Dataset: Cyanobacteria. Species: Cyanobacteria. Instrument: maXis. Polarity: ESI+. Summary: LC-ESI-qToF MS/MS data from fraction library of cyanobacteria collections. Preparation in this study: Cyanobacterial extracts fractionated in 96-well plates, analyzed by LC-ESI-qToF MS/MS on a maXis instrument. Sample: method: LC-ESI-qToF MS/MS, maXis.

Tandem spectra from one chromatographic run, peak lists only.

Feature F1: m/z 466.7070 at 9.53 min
{"mz": [111.114, 134.092, 135.117, 155.082, 161.133, 219.080, 237.225, 242.283, 244.965, 288.280, 319.354, 340.312, 353.173, 357.332, 429.323, 431.267, 431.776, 434.252, 437.418, 444.483, 445.277, 447.496, 450.469, 463.271, 463.340, 463.399, 463.762, 464.335], "int": [427, 427, 359, 437, 476, 418, 476, 776, 378, 398, 427, 427, 359, 466, 1000, 340, 378, 388, 408, 418, 476, 476, 369, 718, 456, 369, 281, 262]}

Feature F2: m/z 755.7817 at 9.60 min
{"mz": [109.112, 158.960, 195.008, 227.184, 261.220, 313.270, 314.280, 368.249, 380.312, 396.230, 414.236, 451.231, 487.336, 497.303, 497.753, 502.453, 573.490, 591.493, 592.503, 594.471, 595.474, 622.468, 623.474, 639.486, 640.473, 641.484, 642.486, 643.497, 665.514, 681.496, 736.544, 737.494, 737.991, 738.494, 753.014, 753.607], "int": [85, 116, 78, 79, 85, 220, 163, 217, 100, 104, 119, 105, 104, 91, 88, 79, 97, 206, 183, 482, 255, 155, 177, 133, 1000, 312, 107, 83, 95, 83, 88, 91, 81, 138, 117, 104]}

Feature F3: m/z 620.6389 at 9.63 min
{"mz": [133.043, 136.997, 154.097, 158.959, 218.095, 222.151, 237.225, 239.132, 247.131, 287.170, 292.240, 308.056, 331.172, 340.360, 417.218, 487.325, 509.344, 524.299, 538.450, 592.395, 604.437, 610.224, 617.377, 617.427, 617.476, 617.570, 617.938, 618.434, 618.514, 618.921], "int": [549, 507, 606, 507, 676, 507, 746, 549, 578, 563, 578, 620, 648, 634, 507, 521, 549, 493, 507, 578, 676, 887, 634, 732, 507, 493, 606, 1000, 887, 521]}

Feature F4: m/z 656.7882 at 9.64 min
{"mz": [72.030, 123.078, 135.115, 144.101, 201.090, 203.101, 205.103, 226.961, 227.066, 235.066, 236.148, 237.153, 239.139, 251.126, 334.210, 341.272, 346.182, 351.317, 428.338, 429.344, 433.701, 446.346, 447.353, 448.352, 484.465, 496.442, 508.414, 516.482, 620.402, 620.443, 620.916, 621.417, 626.389, 637.881, 653.381, 654.501], "int": [58, 79, 57, 184, 62, 57, 59, 58, 68, 68, 906, 182, 65, 68, 58, 91, 57, 55, 252, 95, 55, 1000, 213, 137, 84, 58, 57, 57, 63, 95, 96, 101, 57, 57, 91, 62]}

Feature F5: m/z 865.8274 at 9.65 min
{"mz": [152.061, 168.956, 287.993, 313.270, 321.028, 329.023, 331.190, 371.221, 401.048, 436.914, 445.311, 459.114, 463.182, 465.128, 504.885, 520.360, 523.611, 559.527, 579.208, 583.256, 584.258, 585.181, 609.267, 610.267, 610.444, 610.477, 610.602, 627.510, 643.476, 651.329, 729.529, 799.469, 800.479, 851.475, 862.642, 863.617], "int": [307, 387, 387, 347, 313, 854, 320, 393, 467, 327, 327, 320, 340, 340, 367, 320, 347, 327, 340, 1000, 480, 393, 707, 467, 367, 320, 320, 313, 327, 320, 340, 760, 427, 353, 407, 440]}

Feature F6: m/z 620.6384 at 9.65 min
{"mz": [103.044, 141.179, 173.081, 177.104, 206.098, 210.114, 243.215, 271.208, 282.054, 312.324, 316.261, 342.147, 377.219, 386.234, 451.205, 481.452, 483.375, 492.147, 544.506, 573.775, 579.361, 593.402, 617.438, 618.418, 618.938], "int": [741, 1000, 931, 879, 621, 690, 655, 638, 776, 672, 604, 707, 845, 724, 638, 879, 672, 672, 793, 621, 879, 672, 638, 707, 897]}

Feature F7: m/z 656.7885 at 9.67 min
{"mz": [128.057, 162.111, 175.095, 184.894, 233.170, 236.147, 237.154, 249.090, 294.247, 308.895, 319.167, 355.297, 368.180, 386.231, 413.682, 424.456, 428.335, 429.340, 446.345, 447.349, 456.385, 485.478, 494.579, 499.445, 538.357, 564.018, 620.410, 620.908, 637.077, 637.293, 653.307, 653.378, 654.294, 654.372, 654.482, 654.523], "int": [49, 49, 56, 53, 49, 508, 82, 48, 54, 48, 55, 65, 48, 66, 50, 63, 280, 80, 1000, 244, 61, 51, 50, 49, 49, 58, 92, 56, 53, 51, 102, 109, 50, 62, 70, 77]}

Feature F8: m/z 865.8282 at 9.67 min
{"mz": [104.109, 184.072, 229.071, 270.987, 282.980, 286.979, 289.002, 324.227, 329.024, 331.002, 353.260, 385.228, 387.041, 393.270, 457.129, 517.365, 539.303, 539.338, 580.301, 583.253, 584.254, 585.252, 609.263, 610.261, 655.270, 669.281, 683.327, 741.478, 777.516, 783.420, 795.394, 799.477, 810.484, 835.458, 851.444, 862.560], "int": [255, 414, 205, 505, 218, 500, 214, 218, 650, 209, 218, 214, 327, 209, 241, 255, 277, 323, 227, 1000, 323, 218, 373, 259, 223, 209, 323, 223, 323, 268, 264, 259, 214, 432, 300, 241]}

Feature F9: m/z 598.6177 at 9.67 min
{"mz": [146.113, 158.963, 186.981, 188.106, 189.164, 218.922, 219.137, 232.126, 233.224, 234.228, 254.286, 287.156, 288.172, 309.262, 311.298, 313.285, 339.282, 342.305, 345.194, 424.805, 430.921, 455.285, 473.314, 549.444, 561.473, 577.524, 581.816, 587.414, 587.904, 595.390, 595.921, 596.383, 596.423, 597.078], "int": [317, 190, 282, 465, 303, 331, 268, 246, 246, 296, 282, 268, 345, 317, 317, 296, 253, 268, 310, 317, 296, 331, 282, 359, 246, 197, 253, 289, 331, 338, 1000, 246, 303, 282]}

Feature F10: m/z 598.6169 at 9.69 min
{"mz": [158.970, 160.108, 161.098, 178.126, 226.950, 227.133, 243.150, 255.145, 259.034, 270.181, 288.194, 313.274, 314.273, 326.281, 335.176, 339.166, 341.306, 359.149, 363.928, 380.287, 397.283, 494.722, 496.573, 536.352, 556.310, 562.867, 568.442, 578.533, 587.399, 587.908, 588.041, 595.441, 595.896, 596.333, 596.417, 596.913], "int": [379, 505, 408, 495, 514, 456, 408, 485, 495, 456, 446, 961, 379, 379, 359, 408, 369, 427, 427, 418, 369, 388, 408, 456, 563, 427, 359, 427, 437, 602, 388, 446, 456, 359, 1000, 864]}

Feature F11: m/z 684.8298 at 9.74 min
{"mz": [70.040, 144.100, 162.109, 163.136, 169.930, 173.151, 212.211, 236.148, 237.153, 239.986, 251.174, 277.172, 281.115, 362.918, 384.414, 385.238, 391.209, 394.020, 428.334, 444.320, 446.346, 447.357, 456.373, 457.371, 474.379, 475.373, 476.389, 477.387, 508.392, 533.676, 595.435, 601.959, 613.428, 614.350, 648.412, 663.389], "int": [153, 180, 145, 114, 124, 132, 122, 709, 172, 111, 116, 119, 111, 140, 116, 135, 108, 114, 264, 108, 1000, 217, 119, 130, 786, 161, 108, 122, 182, 122, 190, 111, 111, 124, 119, 111]}

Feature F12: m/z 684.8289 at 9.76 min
{"mz": [133.027, 144.102, 162.138, 163.067, 190.139, 200.132, 201.180, 207.231, 216.980, 226.949, 236.010, 236.149, 236.184, 251.152, 254.064, 317.664, 329.252, 358.768, 359.310, 378.352, 406.192, 428.333, 446.347, 447.350, 456.368, 473.379, 474.378, 475.382, 520.315, 604.447, 650.395, 669.546, 680.941, 681.504, 682.470, 682.556], "int": [100, 211, 95, 88, 100, 100, 93, 96, 84, 134, 89, 568, 100, 86, 86, 102, 82, 89, 82, 98, 88, 268, 1000, 248, 168, 157, 432, 225, 96, 88, 88, 105, 111, 105, 127, 182]}

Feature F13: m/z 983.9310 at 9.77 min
{"mz": [158.974, 186.146, 215.192, 220.169, 226.958, 229.161, 295.262, 311.298, 323.143, 325.109, 345.020, 352.889, 430.914, 481.365, 491.362, 497.298, 502.490, 506.259, 512.042, 523.589, 583.238, 597.345, 599.297, 673.877, 681.350, 705.345, 706.337, 709.572, 779.625, 822.534, 833.417, 916.531, 919.506, 938.259, 971.692, 980.610], "int": [407, 483, 347, 373, 475, 373, 322, 542, 398, 398, 1000, 339, 602, 441, 331, 364, 780, 381, 356, 364, 322, 390, 364, 407, 661, 780, 373, 373, 390, 339, 390, 441, 339, 373, 458, 508]}

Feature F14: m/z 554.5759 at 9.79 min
{"mz": [129.990, 139.146, 161.117, 166.087, 170.998, 199.089, 210.118, 239.173, 247.088, 262.169, 281.106, 286.153, 297.304, 309.133, 386.282, 482.445, 486.865, 488.218, 499.361, 503.867, 543.378, 543.881, 551.290, 551.321, 551.356, 551.391, 551.893, 552.046, 552.391, 552.890], "int": [275, 275, 324, 317, 479, 310, 373, 310, 324, 380, 331, 282, 317, 282, 282, 268, 296, 289, 303, 296, 387, 493, 310, 613, 493, 310, 1000, 366, 500, 359]}

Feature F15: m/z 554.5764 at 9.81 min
{"mz": [116.120, 155.184, 175.095, 226.951, 236.142, 243.113, 276.183, 285.241, 336.247, 341.342, 344.807, 352.917, 380.279, 417.237, 453.512, 465.515, 492.577, 492.842, 499.370, 508.547, 543.374, 543.870, 551.355, 551.632, 551.894, 552.387, 552.458, 552.895], "int": [696, 494, 494, 633, 469, 570, 481, 506, 469, 544, 532, 469, 519, 570, 570, 506, 506, 633, 519, 785, 772, 583, 823, 494, 861, 1000, 481, 608]}

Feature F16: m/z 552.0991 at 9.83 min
{"mz": [99.042, 133.089, 142.937, 188.112, 206.085, 237.106, 263.117, 269.867, 294.278, 309.280, 312.318, 362.055, 397.703, 417.735, 418.240, 442.314, 447.283, 481.274, 483.403, 508.532, 509.282, 509.978, 510.535, 519.350, 525.295, 533.774, 535.352, 543.372, 543.885, 546.482, 549.255, 549.398, 549.856, 550.565], "int": [554, 446, 747, 506, 518, 470, 626, 446, 494, 542, 434, 506, 554, 650, 421, 421, 434, 421, 494, 494, 711, 542, 783, 590, 313, 446, 446, 1000, 614, 494, 506, 494, 554, 434]}

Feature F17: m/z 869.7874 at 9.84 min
{"mz": [197.134, 226.949, 270.985, 299.204, 301.964, 341.063, 373.276, 399.240, 401.051, 433.238, 459.049, 515.398, 543.149, 545.153, 583.252, 584.250, 585.256, 607.424, 609.267, 612.459, 613.226, 655.277, 683.203, 697.321, 715.341, 715.810, 767.364, 768.368, 769.357, 795.392, 796.403, 837.489, 851.465, 865.508, 866.511, 867.518], "int": [168, 532, 280, 182, 165, 202, 158, 162, 202, 155, 175, 165, 192, 162, 586, 216, 168, 269, 526, 179, 283, 397, 165, 232, 179, 162, 818, 212, 418, 401, 209, 172, 337, 744, 1000, 663]}

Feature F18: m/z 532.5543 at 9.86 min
{"mz": [161.132, 177.107, 209.035, 219.102, 220.967, 226.947, 243.169, 245.131, 253.086, 280.863, 348.081, 359.274, 383.242, 410.257, 429.226, 434.349, 437.344, 453.784, 471.793, 477.097, 485.361, 494.265, 503.832, 508.344, 522.368, 523.376, 529.412, 529.819, 530.387, 530.428, 530.480, 530.527, 530.864], "int": [915, 610, 644, 949, 695, 610, 593, 729, 830, 610, 644, 881, 695, 695, 729, 780, 593, 746, 627, 762, 830, 678, 813, 729, 695, 813, 729, 610, 678, 593, 729, 1000, 729]}

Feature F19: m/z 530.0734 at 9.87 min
{"mz": [133.060, 173.076, 188.104, 189.049, 221.151, 234.157, 256.998, 259.165, 264.918, 288.190, 301.131, 345.291, 358.263, 377.200, 378.233, 379.259, 380.283, 395.318, 395.733, 414.245, 418.745, 425.359, 430.918, 433.325, 443.345, 481.505, 482.345, 521.365, 522.384, 527.396, 528.397], "int": [484, 484, 731, 462, 376, 419, 441, 419, 376, 538, 559, 398, 602, 452, 559, 409, 506, 398, 452, 484, 634, 441, 452, 441, 419, 398, 549, 1000, 398, 753, 742]}

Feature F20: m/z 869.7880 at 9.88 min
{"mz": [184.076, 250.963, 313.277, 327.914, 330.015, 387.033, 393.243, 459.054, 460.054, 477.341, 487.088, 494.571, 499.126, 543.148, 557.159, 583.250, 584.263, 609.266, 610.271, 611.465, 627.455, 641.271, 725.452, 737.675, 755.370, 756.364, 767.360, 768.361, 795.399, 837.477, 851.453, 857.616, 865.511, 866.510, 867.514, 867.686], "int": [112, 121, 187, 126, 124, 272, 131, 155, 170, 124, 109, 121, 114, 109, 119, 583, 170, 133, 114, 121, 119, 112, 124, 116, 121, 143, 366, 175, 129, 228, 340, 133, 444, 1000, 476, 129]}

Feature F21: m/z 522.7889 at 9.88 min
{"mz": [119.126, 130.156, 142.934, 225.107, 228.259, 251.982, 252.899, 252.959, 271.317, 315.198, 315.254, 320.858, 345.143, 365.239, 388.844, 409.971, 458.215, 480.513, 504.292], "int": [509, 373, 427, 400, 364, 491, 364, 436, 618, 354, 573, 354, 354, 373, 327, 436, 300, 1000, 318]}

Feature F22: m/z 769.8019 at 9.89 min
{"mz": [93.071, 107.049, 158.963, 165.163, 183.819, 195.005, 226.954, 242.084, 245.118, 263.127, 309.126, 369.204, 380.314, 402.312, 455.379, 469.379, 473.358, 475.373, 487.366, 498.902, 540.299, 566.884, 567.442, 577.453, 583.369, 595.505, 601.443, 608.489, 609.492, 647.511, 654.492, 655.497, 658.685, 751.523, 754.540, 766.013], "int": [197, 252, 202, 206, 326, 215, 248, 229, 243, 202, 215, 225, 303, 225, 202, 215, 206, 206, 211, 422, 248, 284, 312, 238, 220, 312, 215, 848, 578, 202, 1000, 582, 211, 275, 206, 202]}

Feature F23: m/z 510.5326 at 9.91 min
{"mz": [133.078, 146.116, 147.114, 188.101, 211.129, 237.100, 245.149, 254.132, 257.148, 259.162, 270.335, 281.300, 287.167, 298.169, 306.906, 337.248, 373.169, 373.207, 377.204, 413.234, 448.682, 454.793, 455.324, 484.187, 488.800, 489.834, 499.354, 506.538, 507.586, 507.759, 507.799, 507.869, 508.299, 508.434, 508.546, 508.578], "int": [153, 150, 153, 197, 135, 153, 157, 208, 142, 168, 168, 135, 168, 259, 164, 161, 161, 204, 190, 150, 179, 139, 164, 146, 157, 201, 303, 171, 153, 150, 153, 171, 182, 142, 1000, 613]}

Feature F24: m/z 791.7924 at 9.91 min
{"mz": [104.103, 105.070, 126.128, 158.970, 160.983, 184.075, 229.150, 235.204, 304.956, 310.240, 313.268, 317.222, 329.231, 331.090, 359.225, 373.192, 379.267, 390.217, 414.282, 453.415, 456.216, 481.502, 495.576, 539.292, 589.499, 653.510, 659.227, 676.463, 676.567, 677.473, 677.608, 702.491, 706.497, 729.513, 748.470, 773.492], "int": [340, 294, 307, 340, 300, 547, 294, 340, 367, 307, 327, 313, 300, 307, 320, 313, 294, 507, 307, 300, 320, 333, 313, 447, 400, 627, 340, 1000, 353, 407, 320, 447, 307, 374, 294, 454]}

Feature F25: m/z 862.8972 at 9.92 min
{"mz": [132.104, 152.983, 182.124, 184.076, 203.071, 231.021, 260.146, 341.221, 375.124, 383.444, 440.308, 456.246, 519.223, 527.221, 550.402, 567.365, 583.252, 584.256, 586.247, 603.652, 605.376, 605.467, 607.216, 607.545, 609.264, 653.420, 663.423, 675.419, 688.454, 692.443, 757.492, 759.525, 774.483, 775.508, 777.507, 852.031], "int": [396, 379, 414, 689, 405, 491, 379, 379, 379, 379, 379, 388, 483, 388, 371, 396, 1000, 422, 405, 379, 845, 371, 371, 379, 388, 379, 431, 388, 483, 595, 448, 379, 405, 733, 526, 396]}

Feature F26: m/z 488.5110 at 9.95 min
{"mz": [98.056, 150.935, 166.085, 173.092, 180.184, 188.093, 211.091, 226.941, 229.137, 249.094, 277.173, 279.055, 299.208, 314.294, 326.985, 351.206, 352.195, 352.901, 362.218, 381.277, 383.144, 388.240, 409.673, 421.228, 423.252, 443.198, 469.767, 477.332, 485.247, 485.286, 485.357, 485.786, 486.295, 486.386, 486.510], "int": [595, 671, 760, 443, 557, 709, 468, 456, 468, 443, 494, 494, 747, 671, 494, 506, 608, 532, 468, 443, 456, 532, 468, 468, 532, 468, 506, 468, 532, 1000, 468, 532, 405, 544, 367]}

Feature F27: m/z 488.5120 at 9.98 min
{"mz": [106.988, 117.067, 167.032, 184.886, 190.003, 226.956, 232.128, 307.163, 351.195, 352.808, 354.911, 355.054, 362.206, 378.809, 421.841, 434.867, 449.259, 451.831, 457.317, 468.392, 471.818, 477.341, 478.335, 485.286, 485.371, 485.789, 485.848, 486.229, 486.305, 486.799, 487.010, 488.513], "int": [321, 393, 314, 286, 286, 321, 321, 379, 286, 293, 436, 293, 379, 300, 293, 307, 279, 286, 293, 272, 272, 750, 393, 1000, 300, 657, 407, 314, 386, 314, 300, 350]}

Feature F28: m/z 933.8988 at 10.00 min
{"mz": [46.017, 135.002, 199.081, 247.035, 258.038, 283.148, 286.995, 294.934, 313.273, 320.868, 324.256, 345.020, 346.019, 362.926, 371.299, 442.172, 466.522, 480.511, 492.272, 583.257, 631.334, 653.314, 654.311, 709.387, 771.500, 796.783, 858.624, 865.516, 866.512, 867.508, 870.476, 879.484, 891.443, 892.458, 919.584, 931.546], "int": [337, 253, 303, 303, 292, 253, 253, 315, 365, 393, 348, 287, 247, 371, 258, 270, 337, 253, 360, 421, 365, 1000, 489, 253, 258, 343, 253, 562, 921, 315, 270, 331, 477, 337, 253, 320]}

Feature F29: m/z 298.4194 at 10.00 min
{"mz": [102.101, 107.080, 161.144, 177.849, 187.989, 191.140, 204.946, 205.191, 207.954, 252.875, 257.246, 293.954, 296.135], "int": [1000, 800, 764, 636, 655, 691, 746, 764, 655, 764, 728, 782, 710]}

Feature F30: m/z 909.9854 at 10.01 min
{"mz": [197.098, 199.005, 226.950, 283.028, 319.095, 359.058, 362.931, 382.443, 391.001, 399.232, 430.910, 431.211, 449.326, 463.332, 481.086, 527.156, 558.427, 576.492, 583.261, 589.498, 603.529, 607.446, 625.285, 629.606, 634.868, 695.900, 765.435, 770.861, 771.364, 772.957, 823.433, 844.762, 866.906, 886.502, 906.735, 907.539], "int": [652, 652, 1000, 667, 580, 725, 913, 565, 551, 928, 652, 594, 623, 739, 652, 580, 667, 551, 768, 696, 565, 797, 580, 580, 725, 710, 580, 623, 696, 580, 827, 754, 565, 638, 580, 885]}
